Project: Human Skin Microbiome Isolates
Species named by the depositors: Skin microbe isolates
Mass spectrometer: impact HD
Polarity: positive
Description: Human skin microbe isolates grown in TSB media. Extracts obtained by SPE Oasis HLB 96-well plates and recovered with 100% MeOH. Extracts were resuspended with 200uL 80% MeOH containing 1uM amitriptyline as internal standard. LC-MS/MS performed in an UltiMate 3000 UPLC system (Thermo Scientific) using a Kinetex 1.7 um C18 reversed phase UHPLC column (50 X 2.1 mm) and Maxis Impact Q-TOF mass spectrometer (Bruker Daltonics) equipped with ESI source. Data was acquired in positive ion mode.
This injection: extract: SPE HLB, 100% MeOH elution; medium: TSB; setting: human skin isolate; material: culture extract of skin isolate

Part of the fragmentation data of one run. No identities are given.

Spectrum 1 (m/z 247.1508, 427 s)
MAJOR [25-100%]: [124.059 148.062]
MODERATE [5-25%]: [107.031 120.052 125.062 154.051 165.091]
MINOR [0-5%]: [70.028 83.027 98.028 172.089 230.118]

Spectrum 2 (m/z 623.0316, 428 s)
MAJOR [25-100%]: [393.962 477.985 540.004 558.015 623.031]
MODERATE [5-25%]: [289.930 291.926 331.943 351.950 353.948 373.957 413.970 415.966 455.983 457.979 475.991 541.006]
MINOR [0-5%]: [125.964 269.922 287.934 290.915 311.937 329.948 333.938 349.955 352.935 395.960 478.985]

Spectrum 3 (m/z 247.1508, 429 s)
MAJOR [25-100%]: [124.059]
MODERATE [5-25%]: [107.030 148.063 154.050 165.090]
MINOR [0-5%]: [83.026 98.028 103.023 120.052 125.060 153.041 166.095]

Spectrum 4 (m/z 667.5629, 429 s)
MAJOR [25-100%]: [115.058 283.249 311.282 351.290 352.283 369.302 496.267 552.327 667.565]
MODERATE [5-25%]: [70.028 116.041 133.072 159.053 219.194 284.257 312.285 333.280 353.282 370.304 383.130 387.311 439.198 440.198 495.266 497.270 553.336 608.396 664.464]
MINOR [0-5%]: [237.206 305.282 326.201 334.285 440.247 509.410 551.325 609.391]

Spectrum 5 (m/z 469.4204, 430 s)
MAJOR [25-100%]: [313.262]
MODERATE [5-25%]: [97.069 109.072 217.112 257.229 314.266 466.530]
MINOR [0-5%]: [85.069 275.246 341.298]

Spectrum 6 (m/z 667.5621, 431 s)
MAJOR [25-100%]: [115.058 311.284 351.290 369.304 496.267 667.564]
MODERATE [5-25%]: [116.042 116.061 283.250 284.253 312.288 333.279 352.275 353.284 370.305 439.201 440.202 495.263 497.271 552.327 553.334 608.397]
MINOR [0-5%]: [70.027 97.044 119.057 123.017 133.071 159.054 229.140 237.205 371.303 387.311 441.210 551.329 664.449 665.299]

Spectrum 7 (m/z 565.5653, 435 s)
MAJOR [25-100%]: [282.267 310.299]
MODERATE [5-25%]: [281.281 283.270 299.294 300.297 309.315 311.300 327.326 328.329]
MINOR [0-5%]: [111.086 284.278 285.284 295.097 312.307 509.414 547.548 565.566]

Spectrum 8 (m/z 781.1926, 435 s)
MAJOR [25-100%]: [781.190]
MODERATE [5-25%]: [73.011 223.046 284.995 299.048 300.051 301.049 355.061 356.061 357.060 358.059 359.019 360.019 361.020 371.093 372.092 431.078]
MINOR [0-5%]: [149.019 167.033 224.047 225.028 266.983 281.039 282.038 283.035 285.996 286.995 342.010 343.006 362.017 373.091 415.036 429.084 430.083 432.080 447.116]

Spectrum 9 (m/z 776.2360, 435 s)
MAJOR [25-100%]: [223.045 284.997 299.049 355.061 356.061 359.019 371.095]
MODERATE [5-25%]: [73.011 149.019 167.031 194.982 224.047 225.028 266.985 281.038 283.010 285.997 286.993 297.069 300.049 301.046 341.003 357.060 358.061 360.018 361.018 372.093 373.082 415.031 429.085 430.080 431.082]
MINOR [0-5%]: [147.039 342.010 445.113 446.115]

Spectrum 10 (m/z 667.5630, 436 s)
MAJOR [25-100%]: [115.057 283.248 311.283 351.291 352.279 369.302 440.202 495.266 496.266 497.266 552.330 667.563]
MODERATE [5-25%]: [70.029 116.042 159.053 212.083 237.204 284.252 333.280 353.279 370.306 383.126 384.139 387.311 439.197 551.328 553.329 607.383 608.390 609.391 664.452 665.486]
MINOR [0-5%]: [133.068 141.040 149.110 229.136]

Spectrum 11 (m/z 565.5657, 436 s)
MAJOR [25-100%]: [282.266 310.299]
MODERATE [5-25%]: [281.283 283.269 284.277 299.293 309.314 311.302 327.325 328.327 565.563]
MINOR [0-5%]: [233.114 239.118 300.300 311.133 312.304 313.269 563.392]

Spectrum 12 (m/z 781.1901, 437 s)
MAJOR [25-100%]: [781.191]
MODERATE [5-25%]: [223.045 284.997 299.049 300.050 301.049 355.061 356.062 357.059 359.020 360.020 361.016 371.090 373.090]
MINOR [0-5%]: [73.013 149.020 167.033 225.027 226.027 266.983 281.035 282.039 283.035 285.995 286.993 341.009 343.008 358.063 362.024 372.092 374.092 429.086 430.078 431.077 447.109 495.268]
